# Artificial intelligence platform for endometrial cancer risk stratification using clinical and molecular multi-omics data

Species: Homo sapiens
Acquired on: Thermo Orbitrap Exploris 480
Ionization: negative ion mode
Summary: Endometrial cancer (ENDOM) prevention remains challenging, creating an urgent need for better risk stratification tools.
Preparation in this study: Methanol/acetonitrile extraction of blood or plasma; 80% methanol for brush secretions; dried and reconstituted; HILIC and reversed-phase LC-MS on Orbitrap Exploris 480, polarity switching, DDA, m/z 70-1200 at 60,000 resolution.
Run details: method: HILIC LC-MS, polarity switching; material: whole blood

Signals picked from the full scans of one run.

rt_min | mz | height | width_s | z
6.81 | 142.020 | 3.8e7 | 30 | 1
6.85 | 656.996 | 3.4e7 | 17 | -
6.86 | 410.987 | 1.3e7 | 16 | -
6.86 | 492.990 | 1.2e7 | 18 | -
6.90 | 827.052 | 2.0e7 | 5 | 1
6.90 | 909.056 | 1.1e7 | 5 | 1
6.91 | 499.041 | 7.1e7 | 5 | 1
6.91 | 581.044 | 5.9e7 | 5 | 1
6.91 | 745.049 | 3.7e7 | 5 | 1
6.91 | 201.025 | 1.6e7 | 5 | 1
6.91 | 156.023 | 1.0e7 | 5 | 2
6.92 | 335.035 | 1.4e8 | 5 | 1
6.92 | 417.038 | 1.3e8 | 5 | 1
6.92 | 663.047 | 6.0e7 | 5 | 1
6.94 | 313.053 | 9.2e7 | 5 | 1
6.94 | 851.014 | 9.4e6 | 5 | 1
6.94 | 933.017 | 8.3e6 | 5 | 1
7.02 | 282.948 | 3.8e7 | 5 | 1
7.02 | 200.945 | 3.6e7 | 5 | -
7.02 | 255.047 | 1.6e7 | 16 | 1
7.02 | 446.954 | 1.5e7 | 5 | 1
7.02 | 528.957 | 1.4e7 | 5 | 1
7.02 | 610.960 | 1.3e7 | 5 | 1
7.02 | 692.963 | 8.9e6 | 5 | 1
7.04 | 364.951 | 2.1e7 | 5 | 1
7.05 | 96.960 | 3.7e7 | 5 | -
7.09 | 96.960 | 8.7e6 | 4 | -
7.10 | 277.042 | 6.4e7 | 5 | 1
7.10 | 255.060 | 4.0e7 | 6 | 1
7.10 | 215.067 | 3.3e7 | 6 | 1
7.10 | 359.045 | 2.8e7 | 6 | 1
7.10 | 441.048 | 2.1e7 | 6 | 1
7.10 | 233.078 | 1.4e7 | 6 | 1
7.10 | 523.051 | 1.3e7 | 6 | 1
7.10 | 605.054 | 9.9e6 | 6 | 1
7.10 | 197.054 | 8.4e6 | 22 | -
7.30 | 89.024 | 1.3e7 | 13 | 1
7.30 | 154.062 | 1.3e7 | 2 | 1
7.30 | 260.999 | 1.2e7 | 3 | 1
7.31 | 333.059 | 1.5e7 | 3 | 1
7.31 | 239.017 | 9.4e6 | 4 | 1
7.32 | 439.032 | 1.5e7 | 3 | -
7.32 | 521.035 | 8.4e6 | 3 | 1
7.33 | 357.029 | 4.7e7 | 3 | 1
7.33 | 433.015 | 4.0e7 | 3 | 1
7.33 | 515.018 | 1.6e7 | 3 | 1
7.34 | 335.047 | 9.9e7 | 5 | 1
7.34 | 709.049 | 8.4e6 | 4 | -
7.35 | 687.066 | 1.8e7 | 8 | -
7.35 | 649.120 | 1.3e7 | 7 | 1
7.37 | 313.065 | 2.6e8 | 8 | 1
7.38 | 665.085 | 4.6e7 | 7 | 1
7.38 | 159.114 | 4.1e7 | 6 | 1
7.38 | 627.138 | 3.6e7 | 6 | 1
7.38 | 215.067 | 3.2e7 | 8 | -
7.38 | 187.072 | 1.8e7 | 7 | 1
7.38 | 935.193 | 1.4e7 | 5 | 1
7.38 | 269.076 | 1.3e7 | 7 | -
7.38 | 995.123 | 8.9e6 | 6 | 1
7.39 | 291.083 | 8.9e9 | 6 | 1
7.39 | 247.093 | 2.5e8 | 7 | 1
7.39 | 273.073 | 1.8e8 | 6 | 1
7.39 | 643.103 | 1.0e8 | 6 | 1
7.39 | 605.156 | 3.9e7 | 5 | 1
7.39 | 203.104 | 3.8e7 | 7 | 1
7.39 | 703.031 | 1.9e7 | 7 | 1
7.39 | 72.772 | 1.8e7 | 6 | -
7.39 | 951.157 | 1.8e7 | 5 | 1
7.39 | 225.085 | 1.6e7 | 7 | -
7.39 | 157.098 | 1.6e7 | 6 | -
7.39 | 164.513 | 1.5e7 | 7 | -
7.39 | 957.174 | 1.3e7 | 5 | 1
7.39 | 233.078 | 1.1e7 | 8 | -
7.39 | 229.083 | 1.0e7 | 6 | -
7.39 | 283.025 | 1.0e7 | 7 | -
7.40 | 621.121 | 1.5e8 | 5 | 1
7.40 | 659.068 | 5.9e7 | 5 | 1
7.40 | 681.050 | 4.5e7 | 7 | 1
7.40 | 973.140 | 2.3e7 | 5 | 1
7.40 | 1011.086 | 1.2e7 | 4 | 1
7.40 | 989.103 | 9.1e6 | 5 | 1
7.41 | 164.012 | 1.6e8 | 7 | 1
7.41 | 333.023 | 1.1e7 | 7 | -
7.41 | 185.093 | 9.7e6 | 7 | -
7.43 | 329.030 | 5.4e8 | 8 | 1
7.43 | 340.021 | 2.0e7 | 7 | 2
7.44 | 351.012 | 1.7e8 | 9 | 1
7.45 | 191.020 | 1.7e8 | 3 | 1
7.45 | 343.995 | 3.7e7 | 3 | 1
7.45 | 433.015 | 3.2e7 | 4 | 1
7.45 | 111.009 | 2.2e7 | 3 | -
7.45 | 515.018 | 1.1e7 | 4 | -
7.47 | 357.029 | 2.3e7 | 5 | 1
7.49 | 141.017 | 1.3e8 | 22 | 1
7.50 | 305.023 | 8.4e6 | 15 | -
7.58 | 96.970 | 1.6e7 | 5 | -
7.67 | 78.959 | 1.1e7 | 10 | -
7.79 | 96.970 | 2.0e7 | 31 | -
7.83 | 78.959 | 1.3e7 | 10 | -
7.88 | 89.024 | 1.4e7 | 44 | -
8.19 | 89.025 | 1.2e7 | 3 | -
8.38 | 89.024 | 1.5e7 | 13 | -
8.46 | 89.024 | 1.6e7 | 12 | -
8.63 | 141.017 | 1.3e7 | 12 | -
8.86 | 343.995 | 8.4e7 | 13 | 1
8.87 | 131.083 | 1.3e7 | 8 | 1
8.95 | 89.024 | 1.9e7 | 11 | -
9.13 | 89.024 | 2.1e7 | 14 | 1
9.17 | 145.098 | 3.2e7 | 8 | 1
9.22 | 89.024 | 1.9e7 | 15 | -
9.23 | 89.024 | 2.0e7 | 2 | -
9.53 | 89.024 | 2.0e7 | 9 | -
9.72 | 89.024 | 2.1e7 | 9 | -
10.00 | 89.024 | 1.2e7 | 15 | -
10.25 | 89.024 | 9.2e6 | 25 | -
10.86 | 343.995 | 2.0e7 | 25 | 1
11.02 | 76.970 | 8.7e6 | 7 | -
11.13 | 76.970 | 8.5e6 | 9 | -
11.29 | 76.970 | 8.8e6 | 13 | -
